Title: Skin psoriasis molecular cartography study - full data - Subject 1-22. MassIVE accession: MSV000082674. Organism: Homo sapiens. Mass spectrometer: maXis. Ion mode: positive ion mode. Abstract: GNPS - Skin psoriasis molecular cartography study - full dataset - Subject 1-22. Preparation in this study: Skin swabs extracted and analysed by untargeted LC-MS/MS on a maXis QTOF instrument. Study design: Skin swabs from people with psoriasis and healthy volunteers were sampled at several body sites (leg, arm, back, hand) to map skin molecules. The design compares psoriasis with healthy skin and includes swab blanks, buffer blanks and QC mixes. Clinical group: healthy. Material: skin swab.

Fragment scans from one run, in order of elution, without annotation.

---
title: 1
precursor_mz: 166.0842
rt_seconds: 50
msms:
  107.053: 3.2
  120.082: 50.2
  121.078: 4.5
  125.982: 2.7
  126.971: 2.9
  143.997: 5.1
  166.086: 100.0

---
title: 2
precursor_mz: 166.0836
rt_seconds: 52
msms:
  103.055: 6.6
  107.051: 4.0
  109.098: 4.3
  120.081: 69.8
  120.975: 3.1
  121.081: 8.2
  131.046: 4.2
  162.004: 2.9
  166.086: 100.0

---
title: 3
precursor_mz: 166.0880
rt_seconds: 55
msms:
  84.956: 2.3
  103.058: 4.7
  118.066: 2.7
  120.081: 83.9
  121.083: 9.9
  124.094: 2.5
  131.044: 4.7
  149.054: 3.5
  162.008: 4.1
  166.085: 100.0

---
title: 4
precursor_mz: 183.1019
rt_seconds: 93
msms:
  97.967: 7.3
  141.958: 3.2
  159.971: 44.7
  160.971: 6.4
  179.979: 7.4
  183.099: 100.0

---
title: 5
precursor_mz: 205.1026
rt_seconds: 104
msms:
  125.960: 5.0
  146.060: 4.7
  155.970: 5.3
  159.007: 5.4
  159.088: 6.8
  170.053: 4.6
  187.096: 4.4
  188.070: 100.0
  189.074: 13.7

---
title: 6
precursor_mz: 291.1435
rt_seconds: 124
msms:
  139.045: 3.9
  153.058: 4.3
  161.057: 2.0
  165.051: 9.3
  181.092: 5.2
  207.064: 4.7
  208.066: 4.3
  247.110: 2.4
  266.908: 2.5
  289.068: 2.2
  291.142: 100.0

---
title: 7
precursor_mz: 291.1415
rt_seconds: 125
msms:
  123.046: 10.5
  139.035: 10.4
  140.048: 6.4
  147.041: 4.3
  159.047: 1.3
  165.058: 5.6
  181.051: 6.7
  192.028: 5.1
  223.097: 3.7
  265.089: 5.3
  272.124: 4.9
  291.138: 100.0

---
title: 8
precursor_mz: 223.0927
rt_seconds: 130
msms:
  166.982: 9.5
  182.084: 6.5
  200.957: 7.3
  223.096: 100.0

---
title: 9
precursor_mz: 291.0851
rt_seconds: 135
msms:
  109.062: 21.5
  121.027: 20.3
  123.045: 53.5
  139.040: 100.0
  147.039: 9.2
  165.056: 51.9
  200.232: 5.1
  205.090: 16.5
  207.063: 24.7
  208.069: 12.3
  227.018: 15.2
  250.189: 16.5
  269.032: 16.1
  274.112: 19.3
  275.149: 15.2
  288.338: 3.5
  289.022: 10.1
  291.082: 68.4

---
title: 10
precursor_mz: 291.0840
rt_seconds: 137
msms:
  123.046: 40.9
  124.049: 7.6
  125.032: 13.0
  139.038: 100.0
  151.036: 3.5
  161.062: 9.0
  165.053: 45.2
  166.080: 5.4
  169.086: 10.1
  183.065: 6.9
  189.062: 6.6
  207.063: 30.7
  223.092: 10.7

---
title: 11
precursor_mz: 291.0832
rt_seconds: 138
msms:
  95.048: 5.8
  123.044: 15.4
  133.026: 7.5
  139.038: 100.0
  151.035: 5.3
  161.061: 8.3
  165.052: 23.4
  171.019: 11.4
  179.069: 14.0
  189.055: 11.6
  207.067: 16.5
  219.052: 4.2
  231.062: 7.4
  249.088: 9.4
  274.074: 4.9
  275.073: 5.2
  291.085: 93.8

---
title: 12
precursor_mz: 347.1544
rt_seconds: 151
msms:
  189.021: 17.8
  194.125: 13.8
  211.074: 100.0
  212.083: 19.6
  223.104: 14.1
  225.085: 29.4
  226.092: 16.9
  228.090: 13.8
  230.071: 14.1
  234.066: 14.4
  235.112: 17.2
  236.086: 14.1
  239.074: 20.9
  245.100: 9.5
  247.110: 11.7
  252.119: 16.3
  253.090: 29.2
  257.098: 34.4
  259.069: 11.0
  265.116: 19.0
  266.127: 18.7
  269.079: 16.3
  271.100: 12.0
  275.119: 17.5
  276.109: 15.6
  293.116: 9.5
  293.207: 21.5
  301.114: 10.7
  301.195: 16.3
  302.070: 12.9
  311.126: 34.4
  312.143: 35.0
  317.123: 15.3
  328.197: 19.0
  331.218: 13.5
  345.051: 13.5

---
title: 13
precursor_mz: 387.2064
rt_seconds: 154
msms:
  123.082: 7.6
  133.082: 6.9
  135.117: 5.1
  137.063: 6.0
  147.118: 8.9
  149.094: 21.8
  174.108: 5.1
  179.067: 5.5
  189.129: 11.4
  190.128: 4.2
  195.116: 6.5
  207.136: 100.0
  208.144: 2.9
  209.151: 11.0
  212.079: 5.8
  213.118: 4.6
  223.060: 5.3
  225.046: 5.0
  225.149: 4.9
  229.141: 4.2
  241.147: 3.2
  253.091: 3.9
  254.149: 7.3
  261.069: 5.5
  295.102: 4.1
  297.046: 3.6
  303.145: 4.2
  319.107: 3.0
  328.192: 4.1
  335.213: 6.7
  341.142: 3.7
  343.112: 4.7
  348.333: 6.1
  371.230: 8.9
  385.086: 5.2
  385.215: 3.3

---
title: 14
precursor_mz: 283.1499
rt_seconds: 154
msms:
  121.100: 3.6
  127.078: 5.5
  130.019: 3.6
  134.090: 4.3
  135.083: 3.1
  159.076: 4.1
  205.014: 4.3
  219.095: 4.2
  237.112: 3.5
  248.248: 3.5
  249.148: 6.6
  265.095: 1.3
  265.159: 4.1
  266.156: 4.1
  269.081: 4.0
  278.952: 4.4
  279.692: 2.2
  281.131: 7.3
  281.260: 3.7
  283.150: 100.0

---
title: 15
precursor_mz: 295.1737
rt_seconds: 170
msms:
  87.042: 63.9
  97.103: 60.5
  113.025: 75.6
  127.079: 41.9
  128.047: 81.4
  145.044: 48.8
  161.005: 45.4
  197.198: 100.0
  217.892: 43.0
  231.132: 59.3
  237.089: 67.5
  250.154: 44.2
  253.119: 40.7
  254.023: 63.9
  259.102: 45.4
  259.147: 57.0
  277.178: 41.9
  279.121: 14.0

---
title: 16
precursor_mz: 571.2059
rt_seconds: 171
msms:
  167.073: 12.7
  173.052: 4.9
  181.049: 100.0
  183.053: 5.6
  183.082: 9.9
  187.073: 6.3
  189.095: 9.1
  191.062: 8.6
  192.079: 7.2
  195.106: 7.0
  199.057: 10.4
  205.090: 4.9
  219.100: 7.0
  221.085: 8.6
  225.092: 6.0
  227.127: 6.4
  239.087: 4.9
  263.100: 7.0
  265.149: 5.3
  267.152: 9.3
  268.167: 6.4
  276.093: 5.7
  283.078: 8.5
  297.123: 5.9
  319.121: 6.9
  325.086: 6.2
  325.162: 6.5
  327.140: 5.8
  329.072: 6.4
  329.154: 7.7
  337.111: 5.8
  343.101: 21.2
  392.988: 7.2
  411.153: 7.3
  555.197: 5.9
  571.202: 7.5

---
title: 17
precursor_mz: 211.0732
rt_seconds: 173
msms:
  133.066: 53.6
  139.073: 61.8
  155.081: 100.0
  163.081: 59.8
  165.073: 62.9
  168.054: 63.9
  194.060: 37.1
  195.141: 55.7

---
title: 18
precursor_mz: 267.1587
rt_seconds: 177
msms:
  81.069: 8.7
  97.099: 5.3
  99.046: 10.1
  106.070: 8.2
  121.097: 3.1
  137.127: 8.4
  141.066: 6.5
  141.092: 6.9
  156.059: 8.2
  171.093: 4.5
  173.058: 3.0
  174.070: 7.5
  187.075: 6.2
  189.032: 6.1
  191.104: 11.1
  192.108: 6.7
  201.049: 4.6
  216.075: 3.7
  231.103: 14.1
  235.021: 6.9
  236.079: 6.7
  237.115: 4.9
  239.055: 5.4
  249.077: 8.3
  249.113: 100.0
  250.114: 10.3
  250.155: 6.7
  251.058: 6.2
  265.135: 6.2
  265.201: 7.1

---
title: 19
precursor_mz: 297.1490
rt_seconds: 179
msms:
  102.052: 8.7
  151.082: 9.7
  171.007: 11.0
  181.066: 10.2
  181.084: 9.9
  191.094: 9.4
  192.097: 9.5
  199.074: 12.2
  206.071: 13.5
  210.083: 12.7
  211.075: 11.4
  215.086: 8.9
  221.090: 9.0
  223.118: 12.7
  225.120: 7.7
  231.079: 8.9
  234.020: 7.7
  235.115: 14.7
  237.036: 8.5
  237.093: 41.0
  238.095: 10.0
  246.110: 8.9
  250.129: 10.4
  251.149: 8.9
  253.084: 9.0
  253.121: 15.7
  257.248: 8.5
  261.123: 20.4
  274.082: 8.5
  275.256: 8.5
  277.119: 7.9
  279.136: 100.0
  280.143: 16.4
  281.147: 10.4
  295.121: 7.7
  295.152: 8.7

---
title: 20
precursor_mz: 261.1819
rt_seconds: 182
msms:
  87.059: 65.7
  115.054: 61.8
  131.079: 61.8
  143.105: 100.0
  144.135: 37.2
  168.100: 49.0
  197.120: 40.2
  200.095: 41.2
  209.117: 34.3
  244.160: 37.2

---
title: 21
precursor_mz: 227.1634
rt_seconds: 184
msms:
  97.060: 25.3
  99.041: 16.9
  99.082: 11.5
  109.096: 15.5
  110.104: 17.6
  121.107: 17.6
  127.108: 62.8
  151.076: 18.9
  151.109: 11.5
  166.136: 17.6
  174.135: 17.2
  191.143: 55.8
  209.155: 92.2
  210.154: 16.6
  227.167: 100.0

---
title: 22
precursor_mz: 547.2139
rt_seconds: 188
msms:
  121.062: 6.0
  121.105: 4.2
  181.045: 3.0
  192.070: 6.7
  205.045: 4.0
  220.037: 6.0
  221.114: 6.2
  225.159: 4.0
  233.045: 4.3
  233.118: 4.0
  246.040: 1.9
  263.086: 3.7
  267.159: 12.5
  268.163: 5.5
  272.097: 3.9
  285.130: 9.9
  295.173: 4.9
  301.127: 4.6
  307.189: 2.9
  319.934: 3.9
  321.165: 5.3
  323.124: 3.2
  327.169: 1.3
  338.083: 4.4
  361.095: 3.3
  365.190: 1.9
  373.169: 5.8
  386.093: 3.4
  429.134: 4.1
  460.965: 3.4
  499.229: 3.8
  527.288: 2.5
  531.299: 3.7
  547.220: 100.0

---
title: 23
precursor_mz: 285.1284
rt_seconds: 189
msms:
  157.068: 87.1
  192.792: 87.1
  225.092: 65.7
  231.025: 81.4
  265.121: 91.4
  266.149: 58.5
  267.158: 54.3
  267.199: 100.0
  268.114: 34.3
  269.138: 57.1

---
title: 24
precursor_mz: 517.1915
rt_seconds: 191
msms:
  85.027: 14.1
  103.042: 12.7
  163.149: 9.0
  167.075: 10.2
  185.080: 19.2
  188.070: 14.7
  193.046: 10.8
  206.108: 9.6
  211.098: 100.0
  212.061: 2.2
  212.100: 25.8
  221.116: 10.2
  226.065: 5.3
  251.035: 9.4
  276.161: 8.8
  292.101: 6.8
  293.145: 5.3
  297.105: 9.6
  323.163: 8.0
  329.116: 10.0
  349.053: 9.2
  367.147: 17.4
  374.155: 8.8
  421.182: 7.6
  499.318: 10.4
  515.278: 5.3

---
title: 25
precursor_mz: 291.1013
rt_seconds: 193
msms:
  103.074: 1.8
  155.044: 2.2
  192.059: 2.2
  192.097: 3.3
  195.077: 1.7
  197.063: 6.4
  202.075: 7.6
  204.085: 2.0
  210.071: 2.3
  216.090: 1.8
  217.065: 5.0
  217.106: 3.3
  218.071: 2.9
  219.120: 2.3
  220.083: 4.1
  224.063: 2.1
  226.078: 2.2
  230.068: 2.2
  231.078: 3.7
  234.076: 3.7
  235.117: 3.8
  244.095: 3.4
  245.098: 20.3
  246.103: 4.8
  247.071: 2.0
  248.088: 6.4
  249.089: 2.3
  256.080: 2.9
  260.084: 3.2
  263.105: 19.1
  264.116: 2.9
  273.093: 7.5
  274.098: 2.7
  275.108: 2.4
  276.086: 2.3
  291.101: 100.0

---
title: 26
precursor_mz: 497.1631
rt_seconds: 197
msms:
  101.057: 14.1
  148.047: 10.4
  161.066: 6.1
  162.099: 5.3
  167.036: 4.7
  181.041: 7.4
  182.097: 12.4
  183.069: 5.8
  195.047: 8.6
  205.086: 5.3
  221.048: 6.1
  235.011: 7.1
  268.158: 7.6
  275.094: 5.8
  277.133: 7.9
  281.127: 4.6
  282.159: 5.9
  285.091: 6.6
  292.072: 7.2
  317.168: 9.3
  318.162: 8.6
  325.096: 5.0
  341.132: 9.3
  364.211: 6.6
  366.089: 5.4
  395.216: 7.2
  436.093: 6.3
  437.133: 5.0
  438.141: 4.2
  447.091: 9.9
  451.244: 5.5
  479.208: 7.0
  481.089: 6.4
  481.286: 5.4
  490.269: 6.8
  497.163: 100.0

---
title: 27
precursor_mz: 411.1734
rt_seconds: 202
msms:
  112.114: 47.1
  125.054: 5.1
  167.069: 33.6
  206.056: 19.3
  216.041: 24.5
  223.135: 12.4
  224.069: 21.5
  237.048: 15.0
  259.119: 22.6
  267.117: 13.9
  272.068: 42.7
  273.078: 15.3
  291.061: 20.8
  297.107: 17.9
  307.061: 13.5
  324.117: 20.8
  329.109: 9.5
  337.020: 10.2
  351.176: 20.4
  352.115: 9.9
  363.181: 16.1
  364.180: 20.4
  365.164: 14.6
  377.100: 21.2
  377.235: 20.4
  391.207: 12.8
  393.152: 22.3
  393.215: 22.3
  409.206: 5.1
  411.175: 100.0

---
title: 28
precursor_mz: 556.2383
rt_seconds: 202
msms:
  124.040: 58.1
  189.131: 5.9
  193.121: 14.9
  197.077: 6.3
  203.133: 10.7
  206.096: 16.6
  217.122: 8.0
  226.078: 8.6
  235.130: 10.3
  250.076: 9.9
  258.122: 6.7
  261.067: 10.1
  263.110: 8.0
  268.081: 100.0
  279.198: 7.4
  283.153: 12.2
  286.085: 11.4
  310.079: 6.7
  313.103: 8.4
  316.099: 9.5
  328.186: 7.6
  331.044: 10.9
  335.180: 8.8
  357.122: 11.4
  401.111: 8.6
  403.106: 9.9
  442.298: 6.7
  446.143: 20.2
  493.250: 8.0
  494.293: 7.2
  511.137: 7.6
  523.136: 6.9
  553.250: 13.3
  553.328: 13.0
  554.213: 11.2
  556.238: 59.6

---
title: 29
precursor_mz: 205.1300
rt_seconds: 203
msms:
  178.113: 10.8
  205.129: 100.0

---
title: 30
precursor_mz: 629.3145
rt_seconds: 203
msms:
  166.056: 12.4
  194.085: 14.3
  207.110: 12.8
  209.052: 11.2
  209.078: 11.9
  211.078: 26.4
  213.035: 10.9
  221.078: 18.5
  223.121: 11.4
  226.091: 11.9
  237.088: 52.7
  238.097: 16.4
  250.111: 11.6
  251.143: 11.6
  252.108: 12.1
  261.133: 16.6
  263.075: 12.6
  264.008: 11.9
  279.139: 100.0
  280.142: 34.0
  282.087: 13.1
  297.148: 89.1
  298.150: 32.1
  303.141: 11.6
  315.164: 20.7
  316.172: 11.9
  319.120: 30.4
  327.121: 10.9
  337.118: 13.8
  369.192: 11.6
  373.130: 13.5
  385.143: 11.6
  415.080: 20.4
  431.091: 14.3
  434.126: 13.3
  545.085: 17.1
